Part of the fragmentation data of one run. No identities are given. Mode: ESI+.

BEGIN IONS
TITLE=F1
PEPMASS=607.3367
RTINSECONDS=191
86.1007 8
116.0733 5
130.0678 12
159.0956 54
170.0635 14
187.0929 14
197.1334 7
200.1484 12
201.1290 7
213.1294 15
255.1560 26
265.1103 6
265.1474 6
267.1631 16
272.1822 61
273.1235 6
273.1862 8
291.1282 100
292.1306 16
293.1409 6
295.1571 9
296.2069 7
300.1790 14
323.1585 6
337.1144 30
338.1168 7
351.1799 6
365.1467 51
366.1506 17
367.1815 7
385.2621 9
444.1858 5
445.1947 16
448.7401 7
592.3583 5
605.2350 72
END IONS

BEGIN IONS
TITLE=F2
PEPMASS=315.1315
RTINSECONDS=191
105.0366 32
106.0409 3
120.0843 11
149.0636 100
150.0667 8
151.0427 2
END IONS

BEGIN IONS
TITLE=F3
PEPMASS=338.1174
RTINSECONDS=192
105.0726 21
109.0675 35
120.0820 24
161.1027 22
319.1618 30
338.1160 100
END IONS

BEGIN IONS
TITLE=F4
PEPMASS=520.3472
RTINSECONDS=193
87.0482 5
89.0626 79
90.0646 3
116.0731 2
120.0869 3
131.0732 7
133.0894 100
134.0934 8
149.0611 2
151.0417 3
175.1010 6
177.1172 35
178.1218 5
207.1048 2
219.1067 7
221.1436 7
247.0982 2
265.1094 3
265.1646 2
267.1672 4
281.1428 2
323.1517 3
337.1148 6
459.2932 3
503.3196 15
504.3344 3
520.3501 3
END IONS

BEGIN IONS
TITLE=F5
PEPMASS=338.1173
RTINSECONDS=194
84.0818 29
121.1013 28
167.0764 33
181.0518 36
197.0175 41
211.1020 27
252.1025 32
304.2030 38
321.1747 28
336.1546 37
338.1142 100
END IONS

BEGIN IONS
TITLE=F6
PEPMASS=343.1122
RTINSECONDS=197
86.0987 2
97.0313 4
105.0368 15
123.0463 3
140.0500 11
153.0595 5
155.0744 3
163.0797 16
171.0699 5
181.0543 100
182.0578 9
185.1705 2
199.0651 3
341.2032 4
END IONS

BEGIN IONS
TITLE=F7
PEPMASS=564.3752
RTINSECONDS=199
87.0477 4
89.0622 61
90.0681 6
131.0729 9
133.0898 100
134.0927 6
175.1006 4
177.1169 44
178.1180 5
181.0551 5
221.1447 11
227.0649 3
245.0771 19
249.1193 21
250.1185 3
263.0872 19
264.0920 4
265.1492 4
267.1631 4
285.1399 6
287.1161 3
301.1031 39
302.1087 5
305.1394 6
307.1281 4
307.1597 23
319.1157 100
320.1207 15
323.1573 5
323.1997 3
337.1135 10
338.1151 4
365.1484 7
547.3488 18
548.3507 5
564.3764 5
END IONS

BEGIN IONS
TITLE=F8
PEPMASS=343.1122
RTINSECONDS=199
85.0318 2
86.0997 9
97.0327 2
105.0369 38
125.0616 3
137.0657 2
140.0511 7
153.0594 8
155.0733 4
163.0809 35
164.0831 2
171.0715 3
181.0548 100
182.0580 9
185.1709 8
225.1166 3
245.0767 4
263.0917 2
323.1968 3
325.1071 2
341.2022 6
END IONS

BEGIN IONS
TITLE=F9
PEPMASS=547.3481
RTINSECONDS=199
89.0620 8
126.0255 7
133.0894 8
136.0812 3
155.0901 2
177.1156 2
181.0565 4
208.0704 5
209.1368 3
215.1458 4
223.1554 2
227.1502 3
233.0807 3
245.0752 2
249.1155 4
253.1640 2
267.1651 5
283.1560 3
285.1384 100
286.1426 16
287.1438 3
301.1044 3
303.1372 2
307.1613 4
315.2207 5
319.1158 9
333.2305 14
334.2349 4
337.1146 19
338.1214 6
351.2409 5
458.2487 12
459.2558 3
476.2611 8
494.2701 4
END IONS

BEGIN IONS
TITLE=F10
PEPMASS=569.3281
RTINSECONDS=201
70.0686 4
116.0736 7
120.0842 2
136.0801 3
146.0680 4
167.0751 3
174.0616 3
181.0548 4
196.1395 2
213.1292 100
214.1327 8
217.1057 12
227.0919 4
230.1427 2
245.1011 17
249.1195 11
267.1651 8
305.1418 3
307.1619 8
323.1543 5
323.2056 20
324.2086 2
330.1969 2
353.2157 4
371.2318 6
443.2509 2
486.2968 5
487.3004 3
567.3834 2
569.3300 35
END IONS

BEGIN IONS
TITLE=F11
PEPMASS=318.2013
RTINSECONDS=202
84.0842 38
86.0991 50
88.0435 12
100.0411 6
103.0574 4
105.0372 32
106.0398 21
110.0747 4
113.1103 9
120.0842 100
121.0705 4
121.0887 16
123.0840 4
129.1064 31
130.0904 66
131.0914 5
133.1042 5
137.0629 6
138.0965 6
141.1065 28
147.1172 49
149.0640 66
150.0670 46
153.0583 4
155.1234 4
156.1071 40
166.0913 4
183.1179 10
184.1016 9
199.1904 4
201.1295 55
202.1333 7
233.1707 10
241.1041 5
294.1881 26
295.1921 5
END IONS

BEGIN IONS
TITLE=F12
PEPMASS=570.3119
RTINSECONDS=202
70.0685 3
86.0998 2
116.0736 7
136.0780 3
146.0673 7
181.0538 3
199.0931 3
213.1296 100
214.1328 12
217.1070 9
227.0913 4
245.1019 17
249.1201 2
267.1636 6
323.1545 3
323.2062 8
337.1146 5
358.1886 2
365.1449 3
END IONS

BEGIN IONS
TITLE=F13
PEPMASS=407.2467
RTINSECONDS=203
83.0633 3
84.0473 3
86.0997 4
101.0739 2
103.0585 5
120.0843 100
121.0866 10
131.0532 4
132.1059 8
164.1119 4
165.1072 40
166.1104 4
186.0963 7
196.1483 2
197.1339 11
212.1335 4
214.0944 3
230.1456 8
242.0873 6
242.1564 19
243.1418 13
248.1418 2
259.1148 4
260.1674 2
276.1429 4
323.2050 7
371.2284 5
END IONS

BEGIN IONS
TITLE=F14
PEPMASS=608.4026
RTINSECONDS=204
87.0471 7
89.0625 54
131.0735 6
133.0613 3
133.0897 100
134.0922 7
175.1011 6
177.1171 40
178.1198 3
187.1121 11
195.1898 7
213.1281 3
215.1095 5
221.1428 9
223.1873 12
251.1834 10
265.1723 4
267.1640 83
268.1669 11
291.1294 4
293.1429 5
309.1748 4
325.2061 3
337.1148 8
363.1495 6
365.1456 14
365.2049 5
366.1530 4
367.1822 4
367.2192 5
503.3243 2
547.3413 2
591.3771 23
592.3793 8
605.2345 2
608.3970 16
END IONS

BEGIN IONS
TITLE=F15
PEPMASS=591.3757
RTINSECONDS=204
86.0994 9
87.0460 7
89.0628 53
90.0666 6
116.0735 6
120.0847 7
131.0742 8
133.0901 100
137.0625 6
145.1379 24
177.1176 28
178.1192 9
181.0533 12
213.1318 25
217.1085 8
221.1468 7
245.1027 37
267.1652 47
275.0964 17
275.1299 13
279.1259 8
282.1035 6
293.1484 11
301.1369 10
305.1432 7
309.1807 9
319.1230 7
321.1745 10
337.1153 24
345.1384 7
347.1596 8
349.1689 7
351.1943 13
358.1848 7
365.1427 7
589.2977 7
END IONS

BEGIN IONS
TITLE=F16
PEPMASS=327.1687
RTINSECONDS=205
103.0574 9
105.0717 6
107.0533 2
109.0670 6
117.0741 2
121.0682 8
122.0398 7
125.0660 3
131.0533 17
133.0688 18
133.1053 2
135.0837 10
137.0634 100
138.0672 9
145.0688 10
149.1014 3
151.0789 9
157.0695 4
163.0792 25
164.0840 3
165.0909 2
175.0794 6
187.0759 3
189.0963 2
193.1402 4
217.1070 2
221.0763 2
229.0840 2
235.1181 3
247.0907 5
263.1169 3
283.1325 4
295.1417 3
301.1393 4
325.1740 5
325.2099 18
END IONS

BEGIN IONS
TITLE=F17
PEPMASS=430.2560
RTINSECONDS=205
81.0733 2
84.0842 2
99.0465 4
102.0946 6
115.0416 10
123.1202 13
159.0699 24
160.0747 2
176.0962 2
216.1290 100
217.1321 12
242.1468 5
430.2549 11
END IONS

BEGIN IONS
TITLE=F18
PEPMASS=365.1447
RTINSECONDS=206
95.0522 6
99.0829 4
103.0579 7
105.0729 3
111.0840 3
121.0701 4
122.0418 10
131.0520 14
133.0685 14
135.0471 4
135.0845 4
137.0644 100
138.0688 10
145.0686 5
151.0431 4
151.0774 10
153.0942 4
159.1209 5
161.0663 3
163.0788 10
164.0822 6
171.0844 4
175.0789 6
177.0965 4
179.0757 3
188.0861 3
189.0939 4
203.1096 4
227.0620 3
245.0797 5
319.1154 6
347.1973 4
349.1709 6
349.2073 8
363.1833 6
365.1462 31
END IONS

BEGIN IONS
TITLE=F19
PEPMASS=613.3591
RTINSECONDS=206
130.0899 5
137.0644 6
151.0427 6
167.0777 5
181.0535 17
213.1285 10
227.1318 6
245.0752 7
263.0876 10
267.1645 27
285.1013 18
285.1396 54
286.1450 7
297.1392 9
301.1064 6
319.1173 30
325.2064 7
337.1089 12
349.1346 11
349.1727 49
350.1759 8
350.2141 7
351.1490 34
351.1884 72
351.2285 8
352.1534 6
352.1904 18
353.1681 16
353.2033 32
354.1989 5
355.1808 8
355.2169 5
367.1825 9
367.2198 6
369.2307 8
613.3604 100
END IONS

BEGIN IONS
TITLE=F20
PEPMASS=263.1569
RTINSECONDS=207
67.0564 3
79.0573 13
81.0730 18
83.0527 5
83.0886 39
85.0679 3
91.0575 3
93.0717 4
97.1042 82
98.1077 4
101.0625 4
101.0977 4
107.0887 36
108.0909 5
109.1042 4
111.0841 5
117.0740 4
123.0826 4
125.0995 100
126.1023 7
131.0894 3
135.0849 17
143.1102 7
151.1175 3
153.0954 13
171.1064 18
172.1120 2
189.1185 38
190.1217 4
227.0646 2
227.1347 27
228.1402 2
245.1445 9
246.1487 2
END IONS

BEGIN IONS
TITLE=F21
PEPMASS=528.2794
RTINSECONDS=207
126.0253 63
137.0636 23
189.1152 9
197.1373 9
199.1536 10
208.0704 35
209.1389 18
213.1300 26
221.1374 11
223.1558 13
227.1384 19
235.1548 8
241.1662 9
245.1471 25
247.1537 8
261.1708 8
263.1853 8
265.2040 8
267.1648 51
279.1825 8
281.1996 13
283.2134 12
285.1392 24
305.1987 16
313.2043 20
321.2306 11
331.2169 76
332.2195 19
349.2268 100
350.2294 20
367.2386 13
406.2207 12
456.2353 18
474.2422 22
492.2522 11
493.2606 8
END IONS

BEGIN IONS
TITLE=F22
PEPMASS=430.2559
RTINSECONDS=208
99.0487 12
102.0947 10
115.0420 12
123.1203 17
130.0697 9
132.0856 7
141.1062 5
143.0795 4
153.0960 6
156.0706 4
159.0717 40
159.0965 28
159.1234 5
160.0978 8
163.0797 6
167.0774 17
170.0654 13
187.1097 4
214.1059 7
216.1298 100
217.1326 13
225.1676 7
227.0660 12
240.0894 18
242.1459 5
245.0767 26
246.0806 7
247.0928 5
249.0972 5
263.0867 44
284.1094 6
301.1048 20
319.1174 44
427.2823 5
428.2347 13
430.2528 11
END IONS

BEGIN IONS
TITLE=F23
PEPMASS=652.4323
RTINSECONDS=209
89.0636 6
133.0896 16
177.1181 7
213.1305 3
307.1628 8
323.1561 2
335.1541 2
337.1146 100
337.1734 3
338.1184 20
339.1181 3
341.1686 3
351.1906 3
353.2037 2
367.1851 2
367.2191 3
635.4041 3
END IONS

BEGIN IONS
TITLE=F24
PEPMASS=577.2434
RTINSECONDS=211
86.0956 5
151.0441 13
167.0732 11
181.0529 6
183.0688 7
210.0639 5
215.1495 6
218.0972 6
219.1079 8
233.1243 6
245.0734 6
261.1167 15
263.0900 16
265.1479 36
267.1649 11
291.1294 7
301.1246 5
305.0995 5
307.1603 13
309.1762 8
312.1645 5
337.1149 53
338.1185 8
365.1485 18
387.1774 5
391.1832 8
401.1725 25
415.1737 12
416.1831 11
513.2476 13
541.1921 6
543.2670 7
561.2790 19
562.2813 5
575.2292 14
577.2410 100
END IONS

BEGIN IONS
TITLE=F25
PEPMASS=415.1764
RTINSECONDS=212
171.0371 2
189.0478 4
209.0542 7
227.0655 29
228.0702 2
245.0766 86
246.0817 8
263.0878 100
264.0912 9
281.0988 6
415.1775 7
END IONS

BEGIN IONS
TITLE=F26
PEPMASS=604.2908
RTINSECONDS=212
227.0658 7
245.0768 25
246.0805 2
263.0880 61
264.0914 6
281.0986 5
415.1765 100
416.1799 20
417.1795 4
433.1873 5
END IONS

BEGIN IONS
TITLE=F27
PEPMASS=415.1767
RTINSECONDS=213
171.0398 3
189.0495 3
209.0556 6
227.0661 26
228.0717 2
245.0768 86
246.0797 7
263.0887 100
264.0907 10
265.0909 2
281.0985 7
415.1777 9
END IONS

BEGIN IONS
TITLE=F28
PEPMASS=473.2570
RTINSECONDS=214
70.0685 3
86.0990 7
98.0643 5
104.0566 12
116.0740 15
145.0905 6
146.0682 73
147.0689 3
148.0637 4
157.1400 3
174.0636 18
181.0548 3
189.1115 4
199.0953 7
199.1501 3
209.1202 3
217.1065 64
218.1096 10
219.1022 4
227.0899 3
229.1626 7
233.0816 2
245.1029 100
246.1063 13
247.0979 5
263.0854 4
265.1524 7
279.1465 3
283.1208 3
283.1522 3
307.2111 3
330.1967 6
358.1850 3
470.2918 3
471.2355 4
END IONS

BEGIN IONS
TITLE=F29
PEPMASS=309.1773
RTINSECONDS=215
91.0567 4
93.0724 4
103.0574 4
109.1054 2
121.0686 67
122.0707 6
123.0839 3
148.0798 11
151.0395 2
194.0868 5
195.0902 2
210.1184 2
227.0638 3
245.0791 5
289.1494 10
290.1561 2
291.1623 6
307.1599 100
309.1772 64
END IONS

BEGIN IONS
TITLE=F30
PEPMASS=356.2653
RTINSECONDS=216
69.0720 3
86.0997 40
87.0967 2
98.1000 100
99.0568 3
99.1031 9
100.1164 7
105.0369 7
121.0695 2
123.0477 5
127.1265 7
130.0890 3
132.1046 2
134.1020 2
149.0646 2
151.0813 2
155.1226 26
163.0834 4
164.0599 3
169.1753 4
183.1913 67
184.1938 9
199.1876 6
205.0352 2
205.0576 10
206.0586 3
211.1886 39
212.1913 4
217.0561 2
239.1843 6
243.1762 10
354.2046 7
END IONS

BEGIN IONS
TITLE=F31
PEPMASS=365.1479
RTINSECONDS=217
89.0631 27
95.0524 16
99.0477 11
105.0384 15
130.0888 13
133.0888 18
137.0650 16
145.1049 14
147.0907 11
151.0798 13
167.0778 17
181.0544 15
213.1227 15
221.0789 11
251.1389 17
257.1163 17
265.1508 12
301.1074 11
307.1592 12
309.1808 11
345.1927 11
347.1895 17
349.2086 31
363.1928 38
365.1491 100
END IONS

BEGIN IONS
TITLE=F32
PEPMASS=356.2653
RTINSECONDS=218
69.0732 4
84.0853 2
86.0996 17
95.0521 3
98.0996 100
99.0597 4
99.1024 5
100.1137 5
105.0362 5
121.0663 3
123.0506 3
127.1290 4
155.1221 14
161.1004 3
163.0818 9
183.1920 54
184.1943 5
203.0409 3
205.0563 3
211.1866 30
212.1924 2
239.1838 4
243.1772 7
354.2094 8
END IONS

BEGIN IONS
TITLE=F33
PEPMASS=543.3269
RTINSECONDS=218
84.0832 7
86.1001 4
129.1064 4
130.0907 31
131.0933 2
147.1183 2
181.0556 6
189.1302 2
201.1297 9
202.1316 3
229.1265 2
316.2733 2
337.1146 11
338.1183 2
382.3224 7
383.3247 2
427.3470 2
445.3575 100
446.3588 31
447.3580 5
463.3689 12
464.3711 3
543.3276 42
END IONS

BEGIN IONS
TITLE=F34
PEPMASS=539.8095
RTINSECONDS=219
84.0844 9
86.0995 18
98.1006 5
110.0721 3
120.0847 5
129.1055 11
130.0900 32
131.0893 3
147.1183 3
149.0622 3
155.1230 3
173.1342 6
181.0542 14
183.1893 3
189.1299 8
201.1294 47
202.1318 6
211.1853 5
219.1082 3
229.1250 18
233.1749 3
239.1820 4
297.1738 3
337.1145 20
338.1191 6
342.2135 6
382.3222 8
402.2104 6
445.2781 3
445.3564 100
446.3583 19
463.3667 14
487.3084 3
537.1931 3
537.2983 3
538.2940 3
END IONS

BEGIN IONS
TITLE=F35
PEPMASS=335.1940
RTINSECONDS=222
95.0522 2
105.0372 71
106.0403 6
145.0222 8
149.0650 18
150.0672 3
160.9967 7
163.0332 17
179.0075 17
181.0447 13
197.0186 28
198.0207 2
207.0607 14
215.0299 43
216.0329 4
225.0720 9
230.0780 100
231.0786 4
232.0737 2
233.0408 3
249.0516 6
267.0631 28
268.0662 4
285.0741 46
286.0775 4
335.1955 3
END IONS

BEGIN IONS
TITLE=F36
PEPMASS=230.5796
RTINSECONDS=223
77.0420 8
95.0524 12
105.0377 100
106.0412 10
117.0046 2
119.0060 2
149.0648 49
150.0683 8
160.9958 12
163.0335 5
179.0076 28
181.0454 2
197.0188 51
198.0220 4
215.0300 70
216.0329 6
END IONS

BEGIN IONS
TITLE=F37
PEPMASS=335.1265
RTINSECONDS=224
95.0533 4
105.0374 97
106.0415 8
145.0223 7
149.0652 25
150.0678 5
160.9973 11
163.0337 16
179.0081 24
180.0124 2
181.0448 16
197.0188 44
198.0213 3
207.0606 15
215.0303 67
216.0334 5
217.0341 2
225.0723 12
230.0780 100
231.0793 4
232.0732 3
233.0419 5
249.0514 6
267.0630 37
268.0673 3
285.0737 57
286.0760 6
END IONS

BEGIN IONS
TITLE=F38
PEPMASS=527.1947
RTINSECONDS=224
140.0518 3
153.0598 9
154.0665 3
155.0751 4
181.0556 100
182.0592 10
185.0871 22
186.0909 2
199.0673 5
325.1026 6
END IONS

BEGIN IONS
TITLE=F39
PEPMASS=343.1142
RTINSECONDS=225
81.0375 3
85.0315 3
95.0518 3
105.0375 37
107.0900 2
121.1050 3
123.0491 3
125.0642 2
140.0514 18
149.0646 8
149.0996 2
153.0601 6
155.0750 6
163.0800 26
164.0835 3
171.0712 4
181.0560 100
182.0585 8
215.0311 3
239.0079 4
283.0365 6
END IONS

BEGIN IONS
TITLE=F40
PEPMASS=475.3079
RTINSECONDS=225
70.0685 15
72.0823 3
105.0381 5
120.0850 37
121.0886 4
136.0812 3
149.0643 5
181.0551 5
183.1567 4
211.0812 3
213.0995 3
219.1576 16
223.0849 4
225.0957 2
229.1627 100
230.1669 11
233.0855 13
237.0991 7
247.1500 2
251.1164 3
261.1363 5
263.1353 10
264.1381 2
265.1498 5
266.1482 2
267.1675 6
279.1472 18
280.1505 3
283.0363 4
297.1587 15
298.1610 3
376.2337 3
END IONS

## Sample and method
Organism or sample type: Homo sapiens
MS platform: maXis
Preparation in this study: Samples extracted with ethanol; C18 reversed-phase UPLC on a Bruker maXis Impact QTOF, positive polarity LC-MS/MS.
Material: feces
Clinical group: healthy late preterm infant
Method: C18 RP-UPLC maXis Impact positive mode
Accession: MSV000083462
